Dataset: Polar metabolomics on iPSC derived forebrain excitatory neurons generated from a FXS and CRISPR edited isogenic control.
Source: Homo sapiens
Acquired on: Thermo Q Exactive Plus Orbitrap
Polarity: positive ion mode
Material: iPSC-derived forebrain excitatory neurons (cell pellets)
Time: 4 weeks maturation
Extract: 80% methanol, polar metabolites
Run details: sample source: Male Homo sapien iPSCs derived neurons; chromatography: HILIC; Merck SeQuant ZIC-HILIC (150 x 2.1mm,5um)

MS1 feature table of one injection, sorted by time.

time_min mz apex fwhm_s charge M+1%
11.13 354.026 2.4e4 12 - -
11.13 183.113 2.2e4 13 - -
11.13 88.079 2.2e4 15 - -
11.13 192.102 2.2e4 13 - -
11.13 85.051 2.1e4 28 - -
11.13 112.059 2.1e4 12 - -
11.16 120.066 1.7e5 19 - -
11.16 262.888 8.7e4 10 - -
11.16 357.924 4.2e4 10 - -
11.16 152.082 4.2e4 148 - -
11.16 120.966 2.4e4 13 - -
11.18 142.939 2.1e5 15 - -
11.18 164.921 1.1e5 16 - -
11.18 484.976 6.6e4 18 - -
11.18 278.910 6.2e4 31 - -
11.18 183.965 3.9e4 13 - -
11.18 436.856 2.9e4 10 - -
11.18 177.127 2.8e4 15 - -
11.18 236.128 2.1e4 12 - -
11.18 178.059 2.1e4 18 - -
11.20 222.112 4.8e4 99 - -
11.20 262.897 4.5e4 18 - -
11.20 379.906 2.7e4 13 - -
11.20 182.093 2.3e4 13 - -
11.20 708.511 2.2e4 23 - -
11.20 132.056 2.1e4 12 - -
11.20 297.907 2.0e4 12 - -
11.23 252.144 3.8e4 180 - -
11.23 354.857 2.8e4 13 - -
11.23 257.149 2.5e4 7 - -
11.23 194.154 2.3e4 18 - -
11.25 237.955 2.7e4 9 - -
11.25 186.113 2.6e4 13 - -
11.25 166.098 2.4e4 41 - -
11.25 115.055 2.0e4 18 - -
11.28 154.098 2.4e4 23 - -
11.28 506.958 2.3e4 15 - -
11.30 380.858 9.7e4 57 - -
11.30 709.933 4.0e4 9 - -
11.30 182.085 3.6e4 44 - -
11.30 181.097 2.3e4 19 - -
11.30 171.157 1.9e4 18 - -
11.33 100.112 3.9e5 116 - -
11.33 118.090 7.4e4 122 - -
11.33 277.967 3.8e4 100 - -
11.33 151.035 3.7e4 92 - -
11.33 221.017 3.4e4 89 - -
11.33 456.840 2.4e4 32 - -
11.33 137.059 2.2e4 12 - -
11.33 196.170 2.1e4 12 - -
11.35 197.129 2.5e4 16 - -
11.35 156.150 2.5e4 32 - -
11.35 285.181 2.1e4 17 - -
11.35 186.149 2.1e4 16 - -
11.35 278.248 2.1e4 9 - -
11.35 252.159 2.0e4 15 - -
11.38 86.097 4.3e5 83 - -
11.38 436.866 5.4e4 54 - -
11.38 398.265 2.6e4 19 - -
11.38 185.990 2.5e4 48 - -
11.38 187.108 2.4e4 81 - -
11.40 259.957 4.0e4 92 - -
11.40 240.171 2.2e4 33 - -
11.40 275.175 2.1e4 22 - -
11.40 158.922 1.9e4 28 - -
11.40 75.102 1.9e4 16 - -
11.42 124.042 7.0e4 7 - -
11.42 444.031 3.9e4 15 - -
11.42 173.165 3.3e4 83 - -
11.42 105.104 2.5e4 16 - -
11.42 165.068 2.4e4 34 - -
11.42 155.107 2.3e4 22 - -
11.42 606.084 2.1e4 10 - -
11.45 95.061 4.2e5 25 - -
11.45 74.095 6.7e4 39 - -
11.45 316.961 5.3e4 84 - -
11.45 104.104 4.8e4 42 - -
11.45 121.076 3.2e4 26 - -
11.45 203.184 3.0e4 114 - -
11.45 211.200 2.7e4 31 - -
11.45 107.050 2.3e4 36 - -
11.45 195.138 2.1e4 13 - -
11.47 300.892 8.5e4 89 - -
11.47 474.826 4.2e4 57 - -
11.47 171.138 2.9e4 52 - -
11.47 257.150 2.5e4 10 - -
11.47 198.124 2.1e4 13 - -
11.47 122.060 1.9e4 10 - -
11.50 262.907 2.5e5 83 - -
11.50 458.848 7.1e4 77 - -
11.50 452.844 5.5e4 47 - -
11.50 203.107 2.4e4 23 - -
11.50 192.175 2.2e4 18 - -
11.50 220.170 2.2e4 17 - -
11.52 104.111 3.5e4 12 - -
11.52 149.071 2.7e4 52 - -
11.52 124.112 2.6e4 39 - -
11.52 178.059 2.3e4 19 - -
11.55 189.160 3.3e5 17 1 10
11.55 124.041 6.9e4 58 - -
